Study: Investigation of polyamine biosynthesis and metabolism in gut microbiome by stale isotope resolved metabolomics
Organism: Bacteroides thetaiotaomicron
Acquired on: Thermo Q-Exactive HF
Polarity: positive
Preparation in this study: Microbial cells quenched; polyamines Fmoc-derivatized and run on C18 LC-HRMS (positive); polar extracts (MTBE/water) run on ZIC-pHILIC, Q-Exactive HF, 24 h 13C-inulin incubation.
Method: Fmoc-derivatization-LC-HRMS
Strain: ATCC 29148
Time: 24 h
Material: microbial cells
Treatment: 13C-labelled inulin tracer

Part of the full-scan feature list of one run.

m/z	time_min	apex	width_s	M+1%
675.2305	7.19	1.7e6	13	88
354.1335	7.20	6.6e6	11	22
402.1561	7.20	5.5e6	10	36
348.6096	7.20	3.6e6	16	40
244.2636	7.20	3.5e6	10	19
468.1711	7.20	2.6e6	12	24
679.2421	7.20	2.4e6	21	-
226.0625	7.20	2.4e6	11	34
217.0572	7.20	1.8e6	14	28
464.2180	7.20	1.6e6	19	27
551.1978	7.20	1.2e6	12	72
394.1763	7.20	9.5e5	9	-
426.3366	7.21	3.1e6	9	30
680.2452	7.21	1.8e6	21	37
355.5918	7.21	1.0e6	12	50
365.1190	7.21	9.7e5	15	45
694.2126	7.21	8.4e5	17	36
517.1745	7.21	7.6e5	12	86
678.2388	7.23	5.4e6	22	-
339.6169	7.23	1.2e6	17	63
404.1629	7.23	1.0e6	10	-
88.0237	7.24	1.1e6	5	-
114.0916	7.25	2.1e6	12	-
304.2847	7.25	1.0e6	11	-
255.0764	7.26	1.5e6	11	19
259.5836	7.26	1.2e6	11	29
480.2131	7.28	4.3e6	13	28
175.1079	7.28	2.3e6	13	9
432.1751	7.28	1.2e6	10	-
218.0651	7.29	3.5e6	14	25
439.1448	7.29	1.9e6	12	-
201.0870	7.30	1.5e6	22	11
227.0704	7.31	8.8e5	21	-
88.0237	7.32	1.3e6	10	-
82.5377	7.33	3.0e6	10	-
367.1654	7.33	8.7e5	11	30
328.1543	7.33	8.5e5	10	-
210.1027	7.33	7.1e5	9	-
431.1715	7.34	4.4e6	11	-
311.1390	7.34	2.4e6	10	-
114.0917	7.34	2.3e6	21	-
558.2058	7.34	1.1e6	9	69
118.0654	7.36	1.5e6	4	-
426.7002	7.36	8.6e5	10	50
102.0135	7.37	5.6e6	36	-
383.1966	7.37	5.0e6	10	25
451.1865	7.37	3.0e6	10	27
200.1395	7.37	2.4e6	10	-
424.2138	7.37	1.9e6	10	12
331.1441	7.37	1.8e6	7	24
94.0456	7.37	1.8e6	10	-
372.1807	7.37	1.3e6	8	23
255.2067	7.37	9.7e5	9	-
506.1603	7.37	7.6e5	9	-
111.5411	7.37	7.5e5	9	-
482.1868	7.38	5.0e6	10	25
405.1788	7.38	8.9e5	10	-
130.0081	7.39	6.5e6	11	-
101.0795	7.39	1.7e6	15	-
183.1129	7.39	1.2e6	10	-
243.1058	7.39	9.4e5	9	39
444.1895	7.40	1.8e6	9	31
441.1812	7.40	1.2e6	7	22
239.5862	7.41	4.0e6	12	27
251.5959	7.41	2.6e6	12	17
355.1282	7.41	2.3e6	9	19
278.2787	7.41	7.9e5	10	-
274.2652	7.44	8.8e5	10	-
325.1548	7.45	3.3e6	10	21
344.1316	7.45	3.2e6	9	-
118.0654	7.45	2.4e6	11	9
100.0398	7.45	2.1e6	12	-
185.1075	7.46	5.9e6	11	13
276.2720	7.46	8.8e5	10	-
272.2585	7.46	8.2e5	11	-
319.1441	7.46	7.6e5	8	-
230.1753	7.47	1.2e6	11	22
236.1413	7.47	1.0e6	11	-
376.1635	7.47	8.0e5	10	22
466.1980	7.48	1.9e6	11	24
158.0926	7.49	1.7e6	10	-
370.1287	7.49	1.5e6	10	20
148.0605	7.50	1.3e6	11	-
213.5467	7.50	1.2e6	11	-
579.2813	7.50	9.9e5	12	-
225.0547	7.50	8.9e5	12	-
484.7148	7.50	8.5e5	10	33
130.0501	7.50	7.8e5	11	-
88.0237	7.52	1.0e6	5	-
143.9969	7.55	1.5e6	52	-
276.5940	7.56	3.8e6	10	37
258.2792	7.56	3.7e6	8	15
318.1449	7.56	1.3e6	10	-
574.2128	7.57	1.3e6	10	-
103.5080	7.57	1.0e6	98	-
108.5368	7.57	9.7e5	68	-
130.0081	7.60	6.5e6	16	-
359.1138	7.60	2.1e6	9	-
82.5377	7.61	2.8e6	17	-
390.3577	7.61	2.1e6	9	27
